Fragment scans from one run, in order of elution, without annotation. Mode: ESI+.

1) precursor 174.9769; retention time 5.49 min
Strong: m/z 156.967 154.956 155.958 97.994 158.968 152.049 115.999
Medium: m/z 138.961

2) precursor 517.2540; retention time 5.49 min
Strong: m/z 517.249 507.494
Medium: m/z 445.229 312.900 451.493 284.887 498.486 498.988 442.988 449.841 234.959 289.964 373.207 455.473 447.254 383.351 275.166 508.490 418.297 351.238 377.459 485.264 225.902 229.076 251.088
Weak: m/z 335.266 191.112 386.979

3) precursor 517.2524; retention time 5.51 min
Strong: m/z 517.258 498.497 507.496 506.489
Medium: m/z 489.501 99.044 390.174 445.244 312.103 132.101 497.434 481.777 389.387 472.226 404.481 498.996 370.705 255.153 411.039 455.493 514.343 480.309 313.869 276.911 420.373 223.934 454.934 117.091

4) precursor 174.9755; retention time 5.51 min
Strong: m/z 156.977 148.051 140.973 157.957 173.079

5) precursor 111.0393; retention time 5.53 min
Strong: m/z 88.029 100.033 79.016 91.031
Medium: m/z 108.894

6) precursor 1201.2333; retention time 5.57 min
Strong: m/z 280.230 1067.263 591.419 337.214 876.003 1036.226 1052.737 279.130 549.709
Medium: m/z 944.009 892.734 1144.774 1153.246 281.227 1028.455 690.363 279.182 957.114 689.491 693.906 664.321 343.250
Weak: m/z 270.925 995.140 944.212

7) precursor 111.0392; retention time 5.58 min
Strong: m/z 88.025 97.030 99.016 79.018 100.035 102.109
Medium: m/z 87.001 97.931

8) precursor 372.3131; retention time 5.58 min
Strong: m/z 372.314
Medium: m/z 85.029 268.260 314.853 326.222 205.083 329.167 318.876 360.895 269.262 259.937 282.862 343.884 352.966 275.840 312.944 337.017 356.180 238.959
Weak: m/z 352.066 279.306 319.857 340.402 291.196 315.126 356.249 316.663 321.804

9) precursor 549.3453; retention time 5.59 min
Strong: m/z 549.344 133.090 493.805 487.833 252.136 118.097 527.483 221.143 85.098
Medium: m/z 208.998 433.067 319.074 435.200 161.112 249.174 116.003 348.146 417.262 518.800 519.209 248.917 528.002 458.988 515.007 314.150 133.964 271.149 305.137

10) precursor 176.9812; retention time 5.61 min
Strong: m/z 133.981 88.079 141.956 149.003 159.970 157.963

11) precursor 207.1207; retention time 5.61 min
Strong: m/z 203.034 188.972 127.077 184.971 160.029 139.069 149.096 125.168 174.104 186.018
Medium: m/z 158.010 170.958 191.127 124.020

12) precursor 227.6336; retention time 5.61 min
Strong: m/z 203.035 207.121 185.018 200.944 218.128 124.008 128.980 216.128 209.952 221.041
Medium: m/z 173.932 187.022 211.203 206.945 206.013 206.903 179.200
Weak: m/z 216.861

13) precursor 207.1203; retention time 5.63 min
Strong: m/z 188.975 203.035 178.037 165.115 149.056

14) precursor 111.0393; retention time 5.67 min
Strong: m/z 88.023 97.028 79.018 87.002
Medium: m/z 109.034

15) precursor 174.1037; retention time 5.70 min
Strong: m/z 153.966 153.020 133.981 156.958 81.067 142.985 130.034 138.964
Medium: m/z 170.949 142.835

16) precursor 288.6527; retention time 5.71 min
Strong: m/z 279.780 230.928 287.139 212.919 269.919 111.115 241.100 221.912 210.966 223.076 245.152 280.150 112.995 113.058 174.901 184.134
Medium: m/z 177.201 250.120

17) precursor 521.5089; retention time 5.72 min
Strong: m/z 507.496 498.492 184.072 516.508 508.510 508.006
Medium: m/z 502.326 510.513 153.033 449.781 96.014 428.829 274.898 113.099 519.289 95.083 341.933 87.082 175.075 474.815 511.089 394.839 480.760 478.941 480.510 433.944 519.652 426.451

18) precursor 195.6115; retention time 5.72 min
Strong: m/z 176.982 159.979 167.023 167.941 158.970 184.959 190.023 140.958 184.131 130.997 174.102
Medium: m/z 178.986 177.114
Weak: m/z 177.055

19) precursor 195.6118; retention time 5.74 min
Strong: m/z 176.980 158.968
Medium: m/z 133.091 185.032 140.955 162.953 185.108 174.005 179.104 149.014 175.796

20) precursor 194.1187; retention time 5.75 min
Strong: m/z 176.975 194.121 174.984 177.977 155.073 184.949 156.974 175.995 137.044 158.966 135.066 111.093 177.114 179.026 177.018 167.035
Medium: m/z 178.083 127.010 177.183 140.958

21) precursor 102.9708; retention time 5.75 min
Strong: m/z 84.963
Medium: m/z 102.971
Weak: m/z 92.869

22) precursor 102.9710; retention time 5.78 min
Strong: m/z 84.960 102.974 79.017 91.026
Medium: m/z 97.030
Weak: m/z 88.020

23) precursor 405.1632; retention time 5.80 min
Strong: m/z 405.167 387.145
Medium: m/z 369.137 351.138 295.014 335.320 370.879 259.000 277.005 222.974 303.028 201.130 314.846 262.844 388.892 227.204 241.942 259.070 387.878 335.188 272.889 310.846
Weak: m/z 232.922 292.183 340.845 335.854 332.208 297.116

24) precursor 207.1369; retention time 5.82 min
Strong: m/z 184.104 149.017 187.129 167.029 184.959 158.099 175.092 152.944 166.096 196.129 186.004 192.014 129.958 194.906 187.993
Medium: m/z 170.964 104.942 169.846

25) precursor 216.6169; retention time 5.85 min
Strong: m/z 204.019 109.100 186.010 158.011 140.002 211.206 176.023 193.199
Medium: m/z 167.994 174.967 180.946 178.025 204.999 213.214 124.026 165.013 95.088 156.990

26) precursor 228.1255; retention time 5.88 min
Strong: m/z 222.028 204.018 176.021 158.011 140.004
Medium: m/z 186.007 211.203 208.111 223.033 95.083 204.946 207.117 217.125 205.026 167.999 212.092 194.031 140.987 205.005 204.097 142.022
Weak: m/z 121.100 212.209 109.100 123.121

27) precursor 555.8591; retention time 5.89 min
Strong: m/z 358.254 148.062 370.227 352.218 414.218 396.207 102.054 284.191 130.049 334.204 292.195
Medium: m/z 303.178 310.204 148.088 512.182 302.198 536.178 388.955 433.227 307.283 343.834 313.248 475.896 363.982 491.510 533.502 149.096 350.195

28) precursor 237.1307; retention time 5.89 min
Strong: m/z 222.029 140.001 186.006 204.018 211.204
Medium: m/z 226.115 158.011 217.239 83.088 95.079 219.086 176.025 210.222 167.997 224.033 219.051 219.988 169.001 153.174
Weak: m/z 228.228 222.091

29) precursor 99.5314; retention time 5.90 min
Strong: m/z 88.023 97.029 79.017 80.994
Medium: m/z 98.028 89.025 87.004

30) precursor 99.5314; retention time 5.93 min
Strong: m/z 88.025 97.026 79.017 81.870
Medium: m/z 82.017
Weak: m/z 75.880

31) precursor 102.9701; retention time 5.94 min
Strong: m/z 84.960
Medium: m/z 102.969 97.030

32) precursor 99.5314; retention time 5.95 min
Strong: m/z 88.023 97.027 79.018
Medium: m/z 91.020 82.011 97.990

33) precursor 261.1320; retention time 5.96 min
Strong: m/z 261.132
Medium: m/z 248.944 147.114
Weak: m/z 245.001 251.079 249.113 222.029 251.152

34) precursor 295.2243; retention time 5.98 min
Strong: m/z 295.221
Medium: m/z 266.894 222.859 293.218 252.929 267.208 262.912 277.214 155.033 151.150 279.231 258.919
Weak: m/z 268.975 252.261 273.138 248.937 193.779

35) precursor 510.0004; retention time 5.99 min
Strong: m/z 507.502 498.487 331.209 449.200 467.209 253.226
Medium: m/z 319.936 431.175 369.002 495.140 386.477 504.311 261.083 422.098 479.998 502.320 275.959 143.107 224.890 507.997 247.927 467.019 301.165 427.286 499.512 433.984 321.899 454.936

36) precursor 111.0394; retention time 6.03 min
Strong: m/z 97.028 82.024 87.002 108.976
Medium: m/z 102.959

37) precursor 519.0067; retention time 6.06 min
Strong: m/z 507.496 498.496 508.009
Medium: m/z 517.381 498.990 508.501 136.079 152.993 456.263 85.108 329.987 264.846 499.858 150.965 210.109 511.020 331.068 294.180 297.188 516.496 479.550 249.004 199.051 419.122 340.158 216.878 330.983 415.750

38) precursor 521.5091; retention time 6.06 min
Strong: m/z 507.495 498.491 184.071 395.483
Medium: m/z 507.998 451.499 516.510 337.867 433.958 331.891 397.990 310.905 292.061 348.001 454.932 509.503 329.980 473.975 511.013 368.974 225.930 510.502 321.924 320.918 498.982 238.953 464.017 395.992

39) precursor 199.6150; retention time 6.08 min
Strong: m/z 188.107 149.011 167.022 121.100 131.001 191.179 141.123 170.099 185.039 94.077 159.973 125.100 111.122 99.017
Medium: m/z 119.005 98.972 194.995 100.994 99.071 189.111

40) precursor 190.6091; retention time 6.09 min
Strong: m/z 167.025 149.009 188.104 185.033 92.986 111.080 131.879 131.008 174.974 132.005 110.106 97.063
Medium: m/z 173.000 150.012 151.007 98.067

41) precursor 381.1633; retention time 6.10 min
Strong: m/z 301.203 381.161 319.218 261.175 243.162 363.150 283.193 279.181
Medium: m/z 351.031 302.209 304.963 277.164 255.165 286.882 323.127 241.148 284.195 229.073 259.160 297.235 323.168 149.014 228.064 320.212 323.235 364.376 278.868 362.865

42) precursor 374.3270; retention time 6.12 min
Strong: m/z 240.232 241.236 374.325
Weak: m/z 356.309 183.175

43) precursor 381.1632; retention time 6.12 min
Strong: m/z 381.162 301.207 319.213 261.171 283.200 360.384
Medium: m/z 298.860 361.880 241.148 259.152 368.384 227.193 297.870 196.144 332.154 366.871 284.191 243.161 324.824 302.203 136.925 321.388 308.906 337.205 355.854 341.179 238.850 341.132

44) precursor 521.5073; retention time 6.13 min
Strong: m/z 507.496 498.491 498.991 519.340 508.000 442.483 283.896 451.492 423.271 321.928
Medium: m/z 493.270 227.093 259.941 250.922 495.080 109.095 355.282 494.540 515.897 254.912 394.204 510.012 519.016 516.495 276.892 399.225 499.482 508.509

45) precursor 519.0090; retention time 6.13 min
Strong: m/z 507.496 498.488 516.503 507.994 516.418 441.291 394.486 175.098 395.484 95.032 329.372
Medium: m/z 499.011 254.909 155.986 468.028 480.474 504.374 253.213 435.161 95.011 412.275 468.148 391.906 423.265 429.478 227.198 431.511 339.936

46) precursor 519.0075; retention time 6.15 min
Strong: m/z 507.509 498.491 507.992 516.501 517.400 390.897 319.863 258.139 227.202 288.174 508.481 498.984 248.920 444.150 499.126 506.311 265.000 131.068 439.199 250.907 393.365 419.908 229.915 489.491 500.309 411.939 500.500 515.975

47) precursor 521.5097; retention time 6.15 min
Strong: m/z 507.502 498.486 438.843 516.498 499.003 511.009 508.035 404.487
Medium: m/z 356.801 372.803 271.095 471.562 491.721 446.155 315.385 484.795 427.838 460.046 412.789 483.972 490.265 518.160 498.527 508.506 499.494 511.524 295.008 320.981

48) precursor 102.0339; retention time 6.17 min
Strong: m/z 84.958 84.056 88.023
Medium: m/z 84.977 102.036

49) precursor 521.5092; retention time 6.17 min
Strong: m/z 507.497 498.493 395.478
Medium: m/z 517.000 519.825 397.138 247.927 309.309 246.920 229.920 245.909 402.168 258.977 508.015 511.993 209.949 271.930 473.481 405.347 237.967 366.869 501.790 480.471 508.504 479.451 498.998 362.331 406.157

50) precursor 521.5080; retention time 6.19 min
Strong: m/z 507.500 498.498 395.476 451.487 519.004 519.323
Medium: m/z 331.904 519.830 519.958 489.306 511.521 499.002 507.992 505.061 510.004 435.804 277.109 233.190 518.836 480.480 492.051 500.330 313.883 508.491 201.041 243.011 259.049 283.848

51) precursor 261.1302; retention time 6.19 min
Strong: m/z 261.130
Medium: m/z 221.928 246.234 105.070
Weak: m/z 211.916 161.133 202.947

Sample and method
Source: Homo sapiens
Acquired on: maXis
Method: C18 reverse phase, ESI positive, maXis
Clinical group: healthy
Material: facial skin swab
Extract: ethanol-water 1:1
Title: Shiseido skin samples
MassIVE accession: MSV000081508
